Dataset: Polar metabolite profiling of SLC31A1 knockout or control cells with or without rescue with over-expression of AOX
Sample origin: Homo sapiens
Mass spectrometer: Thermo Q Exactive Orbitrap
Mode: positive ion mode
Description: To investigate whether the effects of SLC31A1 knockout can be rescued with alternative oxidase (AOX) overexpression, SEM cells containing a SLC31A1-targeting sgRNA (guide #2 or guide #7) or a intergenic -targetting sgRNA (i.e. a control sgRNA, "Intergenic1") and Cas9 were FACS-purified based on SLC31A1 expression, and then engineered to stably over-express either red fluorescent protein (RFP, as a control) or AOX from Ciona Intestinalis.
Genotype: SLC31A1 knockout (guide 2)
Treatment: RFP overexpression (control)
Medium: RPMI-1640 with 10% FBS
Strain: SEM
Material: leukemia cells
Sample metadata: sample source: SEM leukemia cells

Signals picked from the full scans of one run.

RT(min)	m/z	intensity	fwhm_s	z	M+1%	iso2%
9.21	333.106	1.4e5	12	-	-	-
9.21	401.069	1.3e5	27	-	-	-
9.21	373.074	1.2e5	42	-	-	-
9.21	339.102	1.1e5	24	-	-	-
9.21	308.097	1.1e5	41	-	-	-
9.21	185.056	1.0e5	9	-	-	-
9.21	120.044	9.3e4	9	-	-	-
9.21	486.144	8.8e4	21	-	-	-
9.21	246.060	8.2e4	15	-	-	-
9.21	233.065	7.4e4	10	-	-	-
9.21	216.050	7.2e4	22	-	-	-
9.21	378.101	7.2e4	18	-	-	-
9.21	190.082	6.8e4	16	-	-	-
9.21	158.165	6.3e4	22	-	-	-
9.21	172.116	6.2e4	13	-	-	-
9.21	461.358	6.1e4	13	-	-	-
9.21	84.043	6.1e4	13	-	-	-
9.23	302.097	2.4e5	16	-	-	-
9.23	407.080	2.1e5	21	-	-	-
9.23	449.089	1.6e5	31	-	-	-
9.23	196.060	1.3e5	21	-	-	-
9.23	365.105	1.2e5	41	-	-	-
9.23	359.059	9.4e4	27	-	-	-
9.23	205.191	8.2e4	24	-	-	-
9.23	361.171	6.7e4	9	-	-	-
9.23	143.082	5.1e4	15	-	-	-
9.26	180.087	2.4e5	18	-	-	-
9.26	396.092	5.4e4	18	-	-	-
9.28	412.040	1.1e5	13	-	-	-
9.28	389.069	9.4e4	50	-	-	-
9.28	507.112	8.6e4	9	-	-	-
9.28	175.071	6.2e4	15	-	-	-
9.28	100.076	5.9e4	18	-	-	-
9.28	141.066	5.6e4	10	-	-	-
9.31	347.095	2.5e5	12	-	-	-
9.31	88.112	1.5e5	33	-	-	-
9.31	115.123	9.8e4	31	-	-	-
9.31	332.077	7.8e4	9	-	-	-
9.31	344.107	6.0e4	10	-	-	-
9.33	172.060	2.5e5	22	-	-	-
9.33	364.123	2.1e5	33	-	-	-
9.33	494.149	1.4e5	9	-	-	-
9.33	280.136	9.9e4	138	-	-	-
9.33	131.056	9.9e4	10	-	-	-
9.33	309.226	8.3e4	79	-	-	-
9.33	165.113	7.0e4	13	-	-	-
9.33	358.071	6.8e4	7	-	-	-
9.36	371.040	1.2e5	10	-	-	-
9.36	85.052	9.4e4	7	-	-	-
9.36	510.144	8.9e4	12	-	-	-
9.36	530.171	8.5e4	10	-	-	-
9.36	384.113	7.6e4	10	-	-	-
9.36	470.149	7.1e4	9	-	-	-
9.36	130.066	6.9e4	12	-	-	-
9.36	184.181	6.6e4	24	-	-	-
9.36	129.139	5.1e4	16	-	-	-
9.38	172.080	3.6e5	13	-	-	-
9.38	537.041	2.6e5	22	-	-	-
9.38	153.071	1.9e5	12	-	-	-
9.38	85.028	1.9e5	15	-	-	-
9.38	89.055	1.6e5	12	-	-	-
9.38	554.132	1.5e5	15	-	-	-
9.38	574.159	1.3e5	18	-	-	-
9.38	369.052	1.3e5	27	-	-	-
9.38	227.114	1.3e5	10	-	-	-
9.38	556.147	1.2e5	18	-	-	-
9.38	526.140	1.1e5	12	-	-	-
9.38	227.102	1.1e5	12	-	-	-
9.38	167.154	1.1e5	200	-	-	-
9.38	192.024	1.1e5	7	-	-	-
9.38	365.069	9.6e4	19	-	-	-
9.38	226.038	9.3e4	10	-	-	-
9.38	107.065	9.2e4	12	-	-	-
9.38	130.060	9.2e4	7	-	-	-
9.38	528.156	9.0e4	10	-	-	-
9.38	163.079	6.9e4	13	-	-	-
9.38	189.087	6.2e4	25	-	-	-
9.38	234.097	6.1e4	9	-	-	-
9.38	150.076	6.0e4	9	-	-	-
9.38	79.043	5.3e4	12	-	-	-
9.38	119.090	5.0e4	12	-	-	-
9.41	475.047	2.4e5	10	-	-	-
9.41	295.113	2.2e5	9	-	-	-
9.41	238.045	2.1e5	9	-	-	-
9.41	146.165	2.0e5	13	-	-	-
9.41	317.081	1.8e5	7	-	-	-
9.41	602.155	1.6e5	12	-	-	-
9.41	101.060	1.5e5	27	-	-	-
9.41	177.090	1.0e5	10	-	-	-
9.41	512.123	9.3e4	9	-	-	-
9.41	84.064	5.8e4	19	-	-	-
9.43	148.075	1.1e5	9	-	-	-
9.43	198.053	1.0e5	9	-	-	-
9.43	80.049	8.6e4	16	-	-	-
9.46	516.152	2.6e5	13	-	-	-
9.46	531.136	1.1e5	10	-	-	-
9.48	399.128	2.2e5	10	-	-	-
9.48	538.135	1.7e5	13	-	-	-
9.48	181.097	8.8e4	25	-	-	-
9.51	265.111	3.5e5	27	-	-	-
